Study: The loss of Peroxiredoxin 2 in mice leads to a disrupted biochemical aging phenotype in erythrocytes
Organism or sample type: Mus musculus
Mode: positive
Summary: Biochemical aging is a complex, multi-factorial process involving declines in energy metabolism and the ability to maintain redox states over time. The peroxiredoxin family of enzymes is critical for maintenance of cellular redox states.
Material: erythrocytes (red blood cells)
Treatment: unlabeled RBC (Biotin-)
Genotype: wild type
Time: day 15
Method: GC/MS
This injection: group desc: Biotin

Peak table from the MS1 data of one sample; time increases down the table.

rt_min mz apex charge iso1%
14.20 96.3 9.2e4 - -
14.20 222.2 6.5e4 - -
14.20 327.0 1.0e5 - -
14.21 69.0 6.8e4 - -
14.21 313.1 6.7e4 - -
14.22 93.2 6.8e4 - -
14.22 205.4 1.7e5 - -
14.22 190.5 8.3e4 - -
14.22 280.3 6.7e4 - -
14.22 340.3 6.6e4 - -
14.22 119.0 9.7e4 - -
14.22 129.2 7.3e4 - -
14.22 211.2 6.9e4 - -
14.22 415.1 6.9e4 - -
14.23 177.4 7.0e4 - -
14.23 87.1 6.7e4 - -
14.24 431.3 7.3e4 - -
14.25 133.0 1.9e5 - -
14.26 96.8 6.2e4 - -
14.26 221.1 1.3e5 - -
14.28 149.1 9.5e4 - -
14.28 249.0 8.6e4 - -
14.28 117.1 6.8e4 - -
14.28 223.2 6.1e4 - -
14.28 133.7 7.7e4 - -
14.28 356.1 7.1e4 - -
14.29 55.1 9.0e4 - -
14.29 71.2 7.4e4 - -
14.30 72.0 1.0e5 - -
14.30 205.2 1.3e5 - -
14.30 77.0 7.2e4 - -
14.31 146.1 9.6e4 - -
14.32 279.8 8.1e4 - -
14.32 430.2 8.1e4 - -
14.32 97.0 9.7e4 - -
14.32 220.8 9.3e4 - -
14.32 77.9 7.5e4 - -
14.32 178.1 6.5e4 - -
14.33 210.1 7.9e4 - -
14.33 132.5 1.4e5 - -
14.34 205.4 1.5e5 - -
14.35 299.1 1.2e5 - -
14.35 149.2 9.2e4 - -
14.35 204.5 8.7e4 - -
14.36 195.2 7.0e4 - -
14.36 132.2 7.1e4 - -
14.36 145.4 6.5e4 - -
14.37 95.2 6.6e4 - -
14.37 96.1 1.9e5 - -
14.37 221.1 1.3e5 - -
14.37 205.0 1.0e5 - -
14.37 119.1 7.0e4 - -
14.38 194.1 6.8e4 - -
14.39 326.1 1.1e5 - -
14.39 135.1 8.4e4 - -
14.39 146.4 1.4e5 - -
14.40 356.2 9.4e4 - -
14.40 103.0 8.8e4 - -
14.40 202.4 6.8e4 - -
14.40 266.2 6.2e4 - -
14.40 190.3 6.4e4 - -
14.40 206.3 3.2e5 - -
14.40 280.2 1.1e5 - -
14.40 131.2 6.5e4 - -
14.41 177.0 1.1e5 - -
14.41 279.1 7.0e4 - -
14.41 230.1 6.9e4 - -
14.41 204.1 6.3e4 - -
14.42 176.2 7.0e4 - -
14.42 77.0 6.4e4 - -
14.42 220.9 1.3e5 - -
14.43 253.1 7.6e4 - -
14.44 251.1 9.9e4 - -
14.44 55.1 8.6e4 - -
14.44 95.2 6.5e4 - -
14.44 128.8 6.2e4 - -
14.45 283.5 7.7e4 - -
14.45 69.1 7.3e4 - -
14.45 210.1 8.0e4 - -
14.45 163.1 7.5e4 - -
14.45 145.1 6.5e4 - -
14.46 401.1 6.7e4 - -
14.46 248.5 6.2e4 - -
14.46 135.2 9.6e4 - -
14.46 268.2 7.7e4 - -
14.49 134.7 7.4e4 - -
14.49 72.2 2.2e5 - -
14.50 134.1 7.7e4 - -
14.50 148.2 1.3e5 - -
14.50 328.0 6.6e4 - -
14.50 220.7 6.1e4 - -
14.51 280.1 7.1e4 - -
14.51 399.1 6.7e4 - -
14.51 206.1 2.5e5 - -
14.51 77.0 7.4e4 - -
14.52 249.1 9.1e4 - -
14.52 76.1 8.2e4 - -
14.52 133.0 1.9e5 - -
14.52 325.1 1.4e5 - -
14.52 356.1 7.5e4 - -
